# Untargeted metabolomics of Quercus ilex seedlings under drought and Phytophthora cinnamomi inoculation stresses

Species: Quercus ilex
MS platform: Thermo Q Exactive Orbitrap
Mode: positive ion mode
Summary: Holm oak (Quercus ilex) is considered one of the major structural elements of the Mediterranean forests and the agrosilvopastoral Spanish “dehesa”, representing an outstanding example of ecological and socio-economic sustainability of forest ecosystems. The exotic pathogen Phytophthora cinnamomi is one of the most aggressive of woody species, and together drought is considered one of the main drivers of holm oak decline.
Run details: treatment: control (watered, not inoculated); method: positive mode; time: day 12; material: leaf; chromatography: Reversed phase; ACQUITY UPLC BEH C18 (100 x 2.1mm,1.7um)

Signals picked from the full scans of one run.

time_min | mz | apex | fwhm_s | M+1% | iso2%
3.14 | 144.0805 | 5.3e6 | 4 | - | -
3.14 | 367.1494 | 5.0e6 | 6 | 16 | -
3.14 | 409.1863 | 4.5e6 | 3 | 25 | -
3.14 | 272.1964 | 4.3e6 | 5 | 18 | -
3.14 | 206.0942 | 3.1e6 | 4 | - | -
3.14 | 130.0647 | 2.5e6 | 4 | - | -
3.14 | 170.0597 | 2.3e6 | 4 | - | -
3.14 | 551.2229 | 1.8e6 | 4 | - | -
3.14 | 143.0724 | 1.7e6 | 3 | - | -
3.14 | 117.0570 | 1.7e6 | 4 | - | -
3.14 | 189.0669 | 1.2e6 | 4 | - | -
3.14 | 115.0538 | 1.1e6 | 4 | - | -
3.14 | 529.2384 | 1.1e6 | 2 | - | -
3.15 | 196.0027 | 3.5e6 | 144 | 5 | -
3.15 | 231.1699 | 2.9e6 | 5 | 14 | -
3.15 | 589.2019 | 2.0e6 | 4 | 31 | -
3.15 | 227.0787 | 1.5e6 | 4 | - | -
3.15 | 404.1538 | 1.4e6 | 11 | 23 | -
3.15 | 203.7161 | 1.4e6 | 3 | - | -
3.15 | 206.4918 | 1.3e6 | 5 | - | -
3.17 | 141.0544 | 1.8e6 | 4 | - | -
3.17 | 102.9700 | 1.6e6 | 28 | - | -
3.17 | 385.1123 | 1.5e6 | 5 | 19 | -
3.18 | 129.0544 | 3.2e6 | 5 | - | -
3.18 | 134.9963 | 2.4e6 | 65 | - | -
3.18 | 674.2224 | 1.7e6 | 9 | 41 | -
3.18 | 402.1389 | 1.4e6 | 6 | 20 | -
3.18 | 407.0944 | 1.4e6 | 5 | - | -
3.18 | 474.1724 | 1.1e6 | 4 | - | -
3.19 | 421.1675 | 5.1e6 | 5 | 18 | -
3.19 | 243.0860 | 2.7e6 | 5 | 13 | -
3.19 | 427.1204 | 1.9e6 | 3 | 17 | -
3.19 | 226.1910 | 1.6e6 | 5 | - | -
3.19 | 245.1492 | 1.4e6 | 5 | - | -
3.19 | 883.2066 | 1.4e6 | 6 | 48 | 19
3.21 | 374.1440 | 5.8e6 | 4 | 17 | -
3.21 | 355.1496 | 1.6e6 | 5 | 21 | -
3.22 | 102.0912 | 5.7e6 | 4 | - | -
3.22 | 155.0336 | 1.6e6 | 6 | - | -
3.22 | 410.0897 | 1.6e6 | 4 | 17 | -
